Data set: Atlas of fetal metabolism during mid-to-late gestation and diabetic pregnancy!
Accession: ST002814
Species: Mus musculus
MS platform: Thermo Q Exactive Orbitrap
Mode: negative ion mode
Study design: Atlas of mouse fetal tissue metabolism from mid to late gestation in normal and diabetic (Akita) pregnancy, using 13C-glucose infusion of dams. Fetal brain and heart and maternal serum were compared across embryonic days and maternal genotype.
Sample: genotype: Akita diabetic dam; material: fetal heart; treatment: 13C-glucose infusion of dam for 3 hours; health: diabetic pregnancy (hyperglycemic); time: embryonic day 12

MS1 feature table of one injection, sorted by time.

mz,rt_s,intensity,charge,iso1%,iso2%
182.896,36,4.1e4,-,-,-
166.078,39,3.7e4,-,-,-
184.989,39,3.0e4,-,-,-
184.937,43,1.7e4,-,-,-
166.068,53,1.2e4,-,-,-
184.977,53,9.4e3,-,-,-
183.028,60,3.4e4,-,-,-
184.952,66,2.6e4,-,-,-
167.053,70,3.3e4,-,-,-
182.947,70,3.0e4,-,-,-
165.996,70,2.2e4,-,-,-
182.956,73,7.4e4,-,-,-
182.944,73,2.3e4,-,-,-
764.519,86,2.4e5,-,-,-
311.142,86,2.3e5,-,-,-
339.130,86,2.1e5,-,-,-
865.500,86,1.8e5,-,-,-
309.279,89,2.4e5,-,-,-
421.225,89,2.3e5,-,-,-
79.955,89,1.9e5,-,-,-
381.244,89,1.4e5,-,-,-
333.136,91,2.4e5,-,-,-
367.230,91,2.4e5,-,-,-
511.472,91,2.4e5,-,-,-
323.295,91,2.4e5,-,-,-
295.264,91,2.4e5,-,-,-
91.020,91,2.3e5,-,-,-
267.196,91,2.2e5,-,-,-
339.325,91,2.2e5,-,-,-
325.273,91,2.1e5,-,-,-
894.582,91,2.0e5,-,-,-
353.306,91,2.0e5,-,-,-
367.357,91,1.9e5,-,-,-
341.269,94,2.3e5,-,-,-
346.176,94,2.3e5,-,-,-
790.522,94,2.2e5,-,-,-
277.216,94,2.2e5,-,-,-
375.311,94,1.5e5,-,-,-
395.243,97,2.3e5,-,-,-
428.170,97,2.1e5,-,-,-
417.321,97,1.9e5,-,-,-
77.477,97,1.9e5,-,-,-
225.149,97,1.9e5,-,-,-
195.138,99,2.3e5,-,-,-
323.269,99,2.3e5,-,-,-
524.297,99,2.1e5,-,-,-
399.143,99,2.1e5,-,-,-
329.232,99,2.0e5,-,-,-
418.316,99,1.6e5,-,-,-
223.133,99,1.5e5,-,-,-
277.165,102,2.3e5,-,-,-
191.107,102,2.2e5,-,-,-
235.169,102,1.8e5,-,-,-
181.122,102,1.5e5,-,-,-
306.206,105,2.2e5,-,-,-
358.186,105,2.2e5,-,-,-
283.155,105,2.1e5,-,-,-
179.070,105,1.9e5,-,-,-
210.149,105,1.9e5,-,-,-
524.276,108,2.4e5,-,-,-
85.028,108,2.1e5,-,-,-
281.321,108,2.1e5,-,-,-
225.112,108,2.0e5,-,-,-
211.097,108,1.9e5,-,-,-
436.282,108,1.9e5,-,-,-
195.101,108,1.4e5,-,-,-
315.180,108,1.4e5,-,-,-
193.122,108,1.3e5,-,-,-
278.201,110,2.0e5,-,-,-
247.154,110,1.4e5,-,-,-
287.149,110,1.4e5,-,-,-
182.117,110,1.3e5,-,-,-
133.051,110,1.2e5,-,-,-
445.113,113,1.8e5,-,-,-
317.159,113,1.3e5,-,-,-
194.987,116,2.4e5,-,-,-
241.107,116,2.1e5,-,-,-
145.122,116,2.1e5,-,-,-
239.091,116,2.1e5,-,-,-
197.081,116,1.8e5,-,-,-
175.096,116,1.8e5,-,-,-
289.165,116,1.8e5,-,-,-
229.107,116,1.7e5,-,-,-
281.102,116,1.5e5,-,-,-
227.092,116,1.4e5,-,-,-
238.127,116,1.4e5,-,-,-
331.175,116,1.3e5,-,-,-
167.070,116,1.2e5,-,-,-
238.108,116,1.1e5,-,-,-
183.065,116,1.1e5,-,-,-
259.118,119,2.4e5,-,-,-
243.123,119,2.4e5,-,-,-
213.076,119,2.3e5,-,-,-
285.169,119,2.2e5,-,-,-
245.139,119,2.0e5,-,-,-
271.154,119,1.9e5,-,-,-
259.154,119,1.8e5,-,-,-
289.129,119,1.7e5,-,-,-
223.060,119,1.6e5,-,-,-
211.060,119,1.2e5,-,-,-
231.086,119,1.2e5,-,-,-
171.011,121,2.1e5,-,-,-
144.044,124,1.2e5,-,-,-
205.013,124,1.2e5,-,-,-
243.086,124,7.3e4,-,-,-
193.016,128,8.4e4,-,-,-
206.021,131,1.6e5,-,-,-
214.987,131,1.5e5,-,-,-
103.075,131,1.2e5,-,-,-
182.988,131,1.0e5,-,-,-
189.029,131,9.5e4,-,-,-
170.100,131,6.8e4,-,-,-
231.134,131,4.8e4,-,-,-
221.081,134,1.9e5,-,-,-
665.299,134,1.6e5,-,-,-
234.043,134,5.2e4,-,-,-
170.081,137,1.2e5,-,-,-
108.020,137,9.5e4,-,-,-
139.006,137,9.1e4,-,-,-
301.047,137,7.4e4,-,-,-
361.045,137,6.8e4,-,-,-
76.030,137,5.4e4,-,-,-
167.056,140,2.4e5,-,-,-
120.020,140,1.4e5,-,-,-
171.113,140,8.3e4,-,-,-
296.081,140,5.2e4,-,-,-
112.960,140,4.6e4,-,-,-
78.957,140,4.2e4,-,-,-
93.033,143,2.2e5,-,-,-
170.996,143,2.0e5,-,-,-
135.944,143,1.2e5,-,-,-
217.071,143,7.4e4,-,-,-
232.118,143,7.0e4,-,-,-
115.002,146,1.5e5,-,-,-
176.037,146,1.5e5,-,-,-
122.050,146,1.4e5,-,-,-
142.956,146,1.4e5,-,-,-
99.007,146,1.2e5,-,-,-
206.139,146,1.1e5,-,-,-
131.033,146,9.4e4,-,-,-
421.167,146,4.5e4,-,-,-
168.049,149,1.9e5,-,-,-
111.007,149,1.5e5,-,-,-
237.090,149,1.3e5,-,-,-
241.082,149,1.2e5,-,-,-
242.982,149,1.2e5,-,-,-
253.085,149,8.2e4,-,-,-
194.012,152,2.2e5,-,-,-
250.036,152,1.7e5,-,-,-
173.044,152,6.9e4,-,-,-
205.024,152,6.7e4,-,-,-
203.055,152,4.2e4,-,-,-
122.027,156,2.0e5,-,-,-
377.141,156,8.6e4,-,-,-
152.034,159,7.2e4,-,-,-
166.013,159,6.3e4,-,-,-
184.932,159,3.7e4,-,-,-
121.051,162,1.7e5,-,-,-
121.066,162,1.1e5,-,-,-
119.024,162,8.4e4,-,-,-
138.055,162,7.8e4,-,-,-
177.021,162,5.6e4,-,-,-
210.079,162,5.6e4,-,-,-
211.037,162,5.3e4,-,-,-
147.065,165,1.3e5,-,-,-
151.006,165,6.4e4,-,-,-
272.018,165,5.5e4,-,-,-
174.076,165,3.3e4,-,-,-
188.034,165,2.8e4,-,-,-
136.014,168,1.2e5,-,-,-
137.034,168,9.0e4,-,-,-
182.970,168,8.3e4,-,-,-
143.034,168,7.9e4,-,-,-
161.081,168,7.2e4,-,-,-
151.050,168,6.5e4,-,-,-
162.030,168,5.9e4,-,-,-
88.047,168,5.5e4,-,-,-
355.097,168,5.2e4,-,-,-
312.010,168,5.1e4,-,-,-
199.060,171,2.3e5,-,-,-
155.070,171,1.9e5,-,-,-
219.000,171,1.4e5,-,-,-
154.062,171,1.4e5,-,-,-
172.096,171,7.6e4,-,-,-
123.901,171,5.4e4,-,-,-
255.087,171,4.1e4,-,-,-
180.029,171,3.7e4,-,-,-
190.017,171,3.6e4,-,-,-
153.031,171,3.5e4,-,-,-
119.070,174,1.1e5,-,-,-
183.029,174,9.6e4,-,-,-
213.011,174,9.3e4,-,-,-
191.091,174,6.8e4,-,-,-
168.065,174,6.8e4,-,-,-
217.118,174,6.0e4,-,-,-
156.065,174,4.9e4,-,-,-
97.064,174,2.4e4,-,-,-
244.118,174,2.3e4,-,-,-
258.145,174,2.1e4,-,-,-
206.045,178,2.0e5,-,-,-
188.938,178,6.4e4,-,-,-
290.028,178,4.8e4,-,-,-
192.032,178,4.7e4,-,-,-
197.962,178,3.9e4,-,-,-
182.929,178,3.0e4,-,-,-
161.008,178,2.9e4,-,-,-
182.980,178,2.9e4,-,-,-
178.050,178,2.8e4,-,-,-
518.216,178,2.1e4,-,-,-
556.323,178,2.0e4,-,-,-
136.998,181,1.8e5,-,-,-
227.066,181,9.8e4,1,22,-
163.070,181,9.5e4,-,-,-
446.176,181,8.6e4,1,31,-
122.023,181,5.6e4,-,-,-
259.013,181,4.6e4,-,-,-
325.106,181,4.5e4,-,-,-
187.107,181,3.6e4,-,-,-
141.091,181,2.8e4,-,-,-
171.028,181,2.8e4,-,-,-
353.101,181,2.8e4,-,-,-
346.048,181,2.1e4,-,-,-
86.031,181,2.0e4,-,-,-
207.065,184,2.3e5,1,12,-
204.065,184,1.2e5,-,-,-
116.927,184,1.2e5,-,-,-
182.935,184,1.0e5,-,-,-
182.954,184,7.6e4,-,-,-
136.990,184,5.7e4,-,-,-
218.066,184,5.1e4,-,-,-
436.113,184,3.8e4,-,-,-
136.039,184,3.3e4,-,-,-
254.079,184,2.1e4,-,-,-
80.010,184,2.0e4,-,-,-
267.145,184,1.8e4,-,-,-
204.912,184,1.7e4,-,-,-
154.013,187,9.0e4,-,-,-
239.016,187,3.4e4,-,-,-
145.013,187,3.2e4,-,-,-
182.951,187,2.9e4,-,-,-
162.067,187,2.8e4,-,-,-
451.172,190,5.8e4,-,-,-
218.091,190,3.9e4,-,-,-
218.006,190,2.5e4,-,-,-
223.075,190,2.1e4,-,-,-
155.106,190,1.8e4,-,-,-
219.065,190,1.7e4,-,-,-
183.065,190,1.4e4,-,-,-
94.028,190,1.4e4,-,-,-
429.190,194,1.2e5,1,21,-
177.075,194,8.4e4,-,-,-
182.045,194,3.4e4,-,-,-
182.996,194,3.1e4,-,-,-
218.141,194,2.8e4,-,-,-
241.088,194,2.5e4,-,-,-
322.076,194,2.3e4,-,-,-
169.049,194,2.2e4,-,-,-
142.996,194,2.1e4,-,-,-
640.277,194,1.5e4,-,-,-
261.149,194,1.5e4,-,-,-
100.021,194,1.4e4,-,-,-
262.066,197,6.1e4,-,-,-
218.113,197,4.5e4,-,-,-
197.081,197,2.4e4,-,-,-
140.977,197,2.3e4,-,-,-
256.058,197,2.2e4,-,-,-
179.034,197,2.0e4,-,-,-
407.145,197,2.0e4,-,-,-
107.049,197,1.7e4,-,-,-
244.129,197,1.5e4,-,-,-
205.070,197,1.5e4,-,-,-
462.190,200,1.3e5,1,25,-
198.076,200,1.2e5,-,-,-
139.013,200,6.2e4,-,-,-
163.017,200,5.2e4,-,-,-
146.081,200,3.8e4,-,-,-
132.011,200,3.5e4,-,-,-
459.195,200,3.5e4,-,-,-
111.007,200,3.5e4,-,-,-
177.039,200,3.3e4,-,-,-
182.976,200,2.3e4,-,-,-
436.193,200,2.0e4,-,-,-
114.018,200,2.0e4,-,-,-
392.067,200,1.9e4,-,-,-
151.011,200,1.7e4,-,-,-
183.101,200,1.7e4,-,-,-
100.039,200,1.6e4,-,-,-
145.122,200,1.6e4,-,-,-
136.006,200,1.5e4,-,-,-
158.045,200,1.4e4,-,-,-
240.084,203,2.2e5,-,-,-
114.055,203,1.5e5,-,-,-
485.198,203,1.0e5,1,36,-
200.001,203,6.3e4,-,-,-
288.071,203,4.3e4,-,-,-
477.176,203,3.9e4,-,-,-
309.095,203,3.5e4,-,-,-
180.040,203,3.3e4,-,-,-
86.023,203,2.6e4,-,-,-
350.071,203,2.4e4,-,-,-
219.100,203,1.9e4,-,-,-
322.107,203,1.8e4,-,-,-
184.968,203,1.7e4,-,-,-
479.122,203,1.6e4,-,-,-
283.082,203,1.5e4,-,-,-
266.089,206,2.2e5,1,11,-
198.003,206,1.9e5,-,-,-
281.098,206,6.6e4,-,-,-
88.039,206,5.6e4,-,-,-
218.092,206,4.4e4,-,-,-
144.029,206,4.1e4,-,-,-
165.029,206,2.5e4,-,-,-
361.161,206,2.3e4,-,-,-
99.007,206,2.2e4,-,-,-
328.063,206,2.0e4,-,-,-
256.093,206,1.9e4,-,-,-
106.040,206,1.6e4,-,-,-
218.136,209,5.5e4,-,-,-
344.110,209,4.0e4,-,-,-
184.987,209,3.3e4,-,-,-
143.053,209,3.3e4,-,-,-
456.234,209,2.7e4,-,-,-
131.053,209,2.6e4,-,-,-
185.011,209,2.0e4,-,-,-
128.070,209,1.2e4,-,-,-
194.048,212,1.5e5,-,-,-
182.955,212,8.5e4,-,-,-
121.064,212,5.0e4,-,-,-
107.059,212,4.5e4,-,-,-
166.046,212,3.1e4,-,-,-
184.951,212,2.6e4,-,-,-
221.029,212,2.0e4,-,-,-
236.092,212,1.7e4,-,-,-
71.012,216,1.3e5,-,-,-
330.085,216,1.0e5,-,-,-
164.001,216,8.1e4,-,-,-
189.003,216,4.6e4,-,-,-
145.060,216,4.3e4,-,-,-
322.063,216,4.1e4,-,-,-
112.970,216,3.7e4,-,-,-
378.071,216,2.8e4,-,-,-
170.019,216,2.5e4,-,-,-
269.079,216,2.2e4,-,-,-
133.060,216,1.9e4,-,-,-
161.008,216,1.8e4,-,-,-
132.056,216,1.6e4,-,-,-
400.053,216,1.6e4,-,-,-
269.102,216,1.4e4,-,-,-
157.049,219,2.4e5,-,-,-
193.081,219,8.5e4,-,-,-
103.027,219,8.3e4,-,-,-
103.034,219,4.7e4,-,-,-
385.128,219,3.8e4,-,-,-
246.029,219,2.7e4,-,-,-
400.136,219,2.6e4,-,-,-
103.031,219,2.3e4,-,-,-
187.999,219,2.0e4,-,-,-
332.144,219,1.8e4,-,-,-
141.054,219,1.6e4,-,-,-
294.074,219,1.3e4,-,-,-
253.129,219,1.3e4,-,-,-
215.128,222,1.9e5,1,11,-
181.026,222,1.3e5,-,-,-
175.060,222,1.2e5,-,-,-
216.087,222,7.3e4,-,-,-
179.010,222,5.6e4,-,-,-
100.003,222,4.9e4,-,-,-
105.043,222,4.6e4,-,-,-
72.992,222,4.5e4,-,-,-
103.066,222,3.7e4,-,-,-
203.103,222,2.7e4,-,-,-
103.043,222,2.5e4,-,-,-
256.155,222,2.3e4,-,-,-
180.032,222,2.1e4,-,-,-
257.239,222,1.5e4,-,-,-
517.215,222,1.5e4,-,-,-
103.028,225,8.6e4,-,-,-
103.045,225,3.6e4,-,-,-
167.034,225,3.6e4,-,-,-
326.124,225,3.2e4,-,-,-
184.989,225,2.8e4,-,-,-
379.171,225,2.6e4,-,-,-
103.025,225,2.5e4,-,-,-
99.007,225,1.9e4,-,-,-
178.024,225,1.8e4,-,-,-
134.063,225,1.8e4,-,-,-
241.071,225,1.4e4,-,-,-
298.105,228,2.3e5,1,11,-
103.051,228,9.2e4,-,-,-
103.011,228,2.6e4,-,-,-
392.137,228,1.7e4,-,-,-
243.134,228,1.5e4,-,-,-
112.050,231,2.0e5,-,-,-
199.037,231,5.7e4,-,-,-
91.038,231,4.1e4,-,-,-
168.012,231,3.6e4,-,-,-
139.998,231,3.0e4,-,-,-
271.039,231,2.9e4,-,-,-
202.071,231,2.4e4,-,-,-
178.042,231,1.9e4,-,-,-
